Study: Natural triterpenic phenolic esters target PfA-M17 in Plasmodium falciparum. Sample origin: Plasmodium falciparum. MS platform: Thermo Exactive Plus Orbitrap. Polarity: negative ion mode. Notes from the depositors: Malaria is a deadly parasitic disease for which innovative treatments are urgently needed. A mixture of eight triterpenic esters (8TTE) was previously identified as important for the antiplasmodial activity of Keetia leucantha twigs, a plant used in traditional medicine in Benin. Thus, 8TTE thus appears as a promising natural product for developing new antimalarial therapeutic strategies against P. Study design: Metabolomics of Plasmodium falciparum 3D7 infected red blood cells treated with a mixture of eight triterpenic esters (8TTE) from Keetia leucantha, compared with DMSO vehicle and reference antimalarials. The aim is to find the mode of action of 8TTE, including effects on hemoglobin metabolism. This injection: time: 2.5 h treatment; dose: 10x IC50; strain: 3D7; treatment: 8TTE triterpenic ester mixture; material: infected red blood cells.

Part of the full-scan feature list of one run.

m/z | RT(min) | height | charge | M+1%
473.216 | 19.65 | 4.2e5 | - | -
595.503 | 19.66 | 3.7e6 | 1 | 32
626.545 | 19.66 | 3.0e6 | 1 | 33
597.519 | 19.66 | 2.8e6 | 1 | 40
432.329 | 19.66 | 2.5e6 | 1 | 21
440.336 | 19.66 | 1.8e6 | 1 | 31
338.233 | 19.66 | 1.7e6 | 1 | 23
611.534 | 19.66 | 1.4e6 | 1 | 37
662.582 | 19.66 | 1.4e6 | 1 | 51
290.175 | 19.66 | 1.3e6 | - | -
373.225 | 19.66 | 1.2e6 | - | -
452.336 | 19.66 | 9.9e5 | - | -
692.555 | 19.66 | 9.1e5 | 1 | 34
408.308 | 19.66 | 8.9e5 | - | -
696.587 | 19.66 | 8.6e5 | 1 | 53
304.167 | 19.66 | 8.5e5 | - | -
680.592 | 19.66 | 8.5e5 | 1 | 36
704.555 | 19.66 | 7.0e5 | - | -
573.483 | 19.66 | 6.5e5 | - | -
378.227 | 19.66 | 5.4e5 | - | -
635.534 | 19.66 | 5.4e5 | - | -
473.346 | 19.66 | 4.9e5 | - | -
510.226 | 19.67 | 1.3e6 | 1 | 28
431.333 | 19.67 | 1.2e6 | - | -
664.561 | 19.67 | 8.8e5 | 1 | 44
585.519 | 19.67 | 8.3e5 | - | -
593.524 | 19.67 | 7.8e5 | - | -
485.431 | 19.67 | 6.3e5 | - | -
649.550 | 19.67 | 6.1e5 | - | -
579.472 | 19.67 | 5.4e5 | - | -
553.457 | 19.67 | 5.3e5 | - | -
640.524 | 19.67 | 5.1e5 | - | -
555.472 | 19.68 | 9.5e5 | 1 | 31
676.488 | 19.68 | 4.9e5 | - | -
357.311 | 19.69 | 1.4e6 | 1 | 22
402.338 | 19.69 | 8.1e5 | - | -
576.509 | 19.69 | 5.4e5 | - | -
678.576 | 19.69 | 4.4e5 | - | -
400.316 | 19.69 | 4.3e5 | - | -
627.529 | 19.69 | 2.6e6 | 1 | 39
640.561 | 19.69 | 1.4e6 | 1 | 45
362.281 | 19.69 | 1.1e6 | - | -
577.493 | 19.69 | 7.6e5 | - | -
373.269 | 19.70 | 2.8e6 | 1 | 22
339.228 | 19.70 | 2.3e6 | 1 | 23
439.352 | 19.70 | 2.1e6 | 1 | 28
328.248 | 19.70 | 1.6e6 | 1 | 17
421.269 | 19.70 | 1.4e6 | 1 | 26
342.263 | 19.70 | 1.3e6 | - | -
403.272 | 19.70 | 1.3e6 | - | -
336.194 | 19.70 | 8.5e5 | - | -
390.319 | 19.70 | 6.2e5 | - | -
581.524 | 19.70 | 6.1e5 | - | -
329.207 | 19.70 | 6.1e5 | - | -
301.120 | 19.70 | 4.8e5 | - | -
265.180 | 19.70 | 4.8e5 | - | -
664.488 | 19.70 | 4.8e5 | - | -
349.225 | 19.71 | 3.3e6 | - | -
314.233 | 19.71 | 2.2e6 | 1 | 17
311.233 | 19.71 | 2.0e6 | 1 | 15
285.217 | 19.71 | 1.5e6 | 1 | 17
389.316 | 19.71 | 1.2e6 | - | -
351.222 | 19.71 | 1.1e6 | - | -
375.249 | 19.71 | 9.5e5 | - | -
952.459 | 19.71 | 7.8e5 | 1 | 55
480.343 | 19.71 | 7.5e5 | - | -
321.194 | 19.71 | 6.1e5 | - | -
290.188 | 19.71 | 5.8e5 | - | -
343.223 | 19.71 | 5.8e5 | - | -
694.571 | 19.71 | 4.6e5 | - | -
313.249 | 19.72 | 3.4e6 | 1 | 18
608.535 | 19.72 | 1.7e6 | 1 | 40
250.180 | 19.72 | 6.4e5 | - | -
319.215 | 19.72 | 6.2e5 | - | -
396.237 | 19.72 | 4.9e5 | - | -
557.488 | 19.74 | 2.5e6 | 1 | 40
373.233 | 19.74 | 1.2e6 | - | -
544.431 | 19.74 | 9.5e5 | - | -
281.222 | 19.75 | 4.1e6 | 1 | 16
317.199 | 19.75 | 2.9e6 | 1 | 17
499.374 | 19.75 | 1.3e6 | 1 | 28
530.416 | 19.75 | 1.2e6 | 1 | 29
485.394 | 19.75 | 1.1e6 | - | -
598.442 | 19.75 | 1.1e6 | 1 | 35
546.410 | 19.75 | 4.9e5 | - | -
510.389 | 19.75 | 4.7e5 | - | -
525.389 | 19.76 | 2.8e6 | 1 | 36
514.421 | 19.76 | 1.6e6 | 1 | 30
511.373 | 19.76 | 1.3e6 | 1 | 27
459.343 | 19.76 | 1.2e6 | 1 | 25
596.462 | 19.76 | 1.0e6 | 1 | 34
556.431 | 19.76 | 9.7e5 | 1 | 33
365.279 | 19.76 | 9.3e5 | - | -
401.256 | 19.76 | 8.7e5 | - | -
477.353 | 19.76 | 7.2e5 | - | -
542.415 | 19.76 | 7.0e5 | - | -
540.400 | 19.76 | 6.1e5 | - | -
336.200 | 19.77 | 4.1e6 | - | -
291.196 | 19.77 | 2.0e6 | - | -
365.243 | 19.77 | 1.8e6 | - | -
389.301 | 19.77 | 7.6e5 | - | -
508.374 | 19.77 | 6.8e5 | - | -
586.478 | 19.77 | 6.7e5 | - | -
324.253 | 19.77 | 6.7e5 | - | -
497.394 | 19.77 | 5.9e5 | - | -
528.400 | 19.77 | 5.6e5 | - | -
338.269 | 19.77 | 4.7e5 | - | -
554.415 | 19.77 | 4.4e5 | - | -
527.405 | 19.77 | 4.3e5 | - | -
265.191 | 19.78 | 3.4e6 | 1 | 15
531.400 | 19.78 | 3.2e6 | 1 | 29
501.389 | 19.78 | 2.3e6 | 1 | 29
335.203 | 19.78 | 2.1e6 | - | -
584.462 | 19.78 | 8.6e5 | 1 | 36
600.457 | 19.78 | 7.2e5 | - | -
529.384 | 19.78 | 7.0e5 | - | -
279.243 | 19.78 | 6.3e5 | - | -
516.400 | 19.78 | 5.3e5 | - | -
539.405 | 19.78 | 5.1e5 | - | -
570.447 | 19.78 | 5.1e5 | - | -
566.452 | 19.78 | 4.7e5 | - | -
527.368 | 19.78 | 4.5e5 | - | -
483.379 | 19.79 | 3.8e6 | 1 | 30
487.410 | 19.79 | 2.0e6 | 1 | 27
515.405 | 19.79 | 1.6e6 | 1 | 26
568.431 | 19.79 | 7.3e5 | 1 | 35
337.212 | 19.80 | 6.3e5 | - | -
624.530 | 19.80 | 5.4e5 | - | -
337.249 | 19.81 | 4.0e6 | 1 | 21
341.196 | 19.81 | 2.7e6 | 1 | 24
345.238 | 19.81 | 2.3e6 | 1 | 15
340.248 | 19.81 | 1.7e6 | 1 | 22
369.311 | 19.81 | 1.5e6 | 1 | 22
564.436 | 19.81 | 8.8e5 | 1 | 40
451.353 | 19.81 | 8.0e5 | - | -
250.152 | 19.81 | 7.0e5 | - | -
318.170 | 19.81 | 6.0e5 | - | -
256.227 | 19.82 | 3.0e6 | 1 | 15
422.290 | 19.82 | 1.6e6 | 1 | 28
306.183 | 19.82 | 1.1e6 | - | -
292.204 | 19.82 | 1.0e6 | - | -
364.248 | 19.82 | 6.7e5 | - | -
407.267 | 19.82 | 5.6e5 | - | -
352.248 | 19.83 | 4.0e6 | 1 | 21
334.238 | 19.83 | 3.2e6 | 1 | 21
336.253 | 19.83 | 1.6e6 | 1 | 21
553.420 | 19.83 | 1.5e6 | 1 | 32
388.231 | 19.83 | 1.2e6 | - | -
567.436 | 19.83 | 1.1e6 | 1 | 25
577.420 | 19.83 | 7.3e5 | - | -
539.441 | 19.83 | 7.2e5 | - | -
561.389 | 19.83 | 7.1e5 | - | -
503.405 | 19.83 | 4.9e5 | - | -
397.305 | 19.83 | 3.8e6 | 1 | 24
405.251 | 19.83 | 2.2e6 | 1 | 16
283.190 | 19.83 | 1.8e6 | 1 | 18
652.488 | 19.83 | 1.4e6 | 1 | 39
583.431 | 19.83 | 1.3e6 | 1 | 37
489.368 | 19.83 | 1.1e6 | - | -
325.201 | 19.83 | 1.0e6 | - | -
619.467 | 19.83 | 1.0e6 | 1 | 28
535.410 | 19.83 | 7.1e5 | - | -
387.235 | 19.83 | 5.2e5 | - | -
340.259 | 19.83 | 4.9e5 | - | -
279.207 | 19.84 | 4.8e6 | 1 | 17
262.180 | 19.84 | 1.9e6 | 1 | 18
308.222 | 19.84 | 1.6e6 | 1 | 22
555.436 | 19.84 | 7.7e5 | - | -
650.473 | 19.85 | 9.2e5 | 1 | 35
636.494 | 19.85 | 8.7e5 | 1 | 42
562.420 | 19.85 | 4.5e5 | - | -
634.478 | 19.86 | 2.9e6 | 1 | 38
379.259 | 19.86 | 1.2e6 | 1 | 28
403.271 | 19.86 | 9.9e5 | - | -
370.278 | 19.86 | 8.6e5 | - | -
346.201 | 19.86 | 6.7e5 | - | -
312.181 | 19.86 | 6.1e5 | - | -
650.509 | 19.86 | 5.8e5 | - | -
331.215 | 19.86 | 5.2e5 | - | -
622.478 | 19.86 | 4.8e5 | - | -
638.509 | 19.86 | 4.8e5 | - | -
256.191 | 19.87 | 3.5e6 | 1 | 15
388.269 | 19.87 | 1.2e6 | 1 | 21
372.230 | 19.87 | 8.7e5 | - | -
321.217 | 19.87 | 8.1e5 | - | -
546.426 | 19.87 | 7.0e5 | - | -
383.327 | 19.88 | 1.4e6 | 1 | 22
578.415 | 19.88 | 6.6e5 | - | -
439.280 | 19.88 | 5.7e5 | - | -
252.196 | 19.89 | 4.4e6 | 1 | 17
277.143 | 19.90 | 2.5e6 | 1 | 17
427.316 | 19.90 | 2.4e6 | 1 | 24
385.306 | 19.90 | 1.7e6 | 1 | 24
332.186 | 19.90 | 1.4e6 | 1 | 22
295.238 | 19.91 | 1.6e6 | 1 | 20
318.206 | 19.91 | 1.4e6 | 1 | 23
415.316 | 19.92 | 2.7e6 | 1 | 26
306.206 | 19.92 | 2.6e6 | 1 | 19
320.222 | 19.92 | 2.5e6 | 1 | 22
378.227 | 19.92 | 1.8e6 | 1 | 24
